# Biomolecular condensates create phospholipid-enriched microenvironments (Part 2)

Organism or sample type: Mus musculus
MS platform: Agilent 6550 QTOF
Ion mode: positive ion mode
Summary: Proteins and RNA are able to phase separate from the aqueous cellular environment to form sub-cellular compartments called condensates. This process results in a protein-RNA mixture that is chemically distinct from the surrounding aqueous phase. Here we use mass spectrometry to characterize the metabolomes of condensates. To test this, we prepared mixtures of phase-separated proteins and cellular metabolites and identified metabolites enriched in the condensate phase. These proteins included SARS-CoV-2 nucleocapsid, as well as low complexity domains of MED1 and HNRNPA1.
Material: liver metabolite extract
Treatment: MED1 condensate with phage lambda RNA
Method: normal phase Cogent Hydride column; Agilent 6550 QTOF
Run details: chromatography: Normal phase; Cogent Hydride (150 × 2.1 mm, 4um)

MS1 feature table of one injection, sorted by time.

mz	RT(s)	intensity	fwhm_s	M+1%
111.1	687	2.4e4	4	-
224.1	689	2.8e4	15	-
338.3	690	2.7e4	5	-
321.1	691	2.6e4	17	-
196.1	693	3.4e4	11	-
307.6	693	2.6e4	7	-
254.2	693	2.4e4	6	-
60.0	693	2.2e4	18	-
224.2	693	2.0e4	10	-
202.1	694	2.8e4	5	-
232.1	695	2.9e4	4	-
169.1	695	2.1e4	4	-
210.2	696	2.7e4	8	-
592.4	696	2.1e4	5	-
260.2	697	3.2e4	4	-
329.3	697	2.2e4	4	-
720.1	697	2.1e4	5	-
129.1	697	1.9e4	4	-
508.2	698	3.1e4	5	-
225.1	705	3.3e4	4	-
198.2	705	3.1e4	22	-
739.2	706	2.1e4	7	-
350.2	706	1.5e4	8	-
681.2	707	1.8e4	9	-
433.2	707	1.7e4	5	-
155.2	708	1.8e4	4	-
274.2	711	1.5e4	6	-
357.3	711	1.2e4	7	-
343.3	712	1.2e4	5	-
905.1	713	1.2e4	4	-
329.2	713	1.2e4	4	-
259.1	713	1.1e4	6	-
168.1	715	3.0e4	7	-
203.1	715	1.3e4	6	-
371.3	715	1.2e4	5	-
385.3	716	1.1e4	7	-
309.0	718	2.9e4	103	-
473.3	718	2.3e4	73	-
247.1	718	1.4e4	19	-
609.1	718	1.2e4	8	-
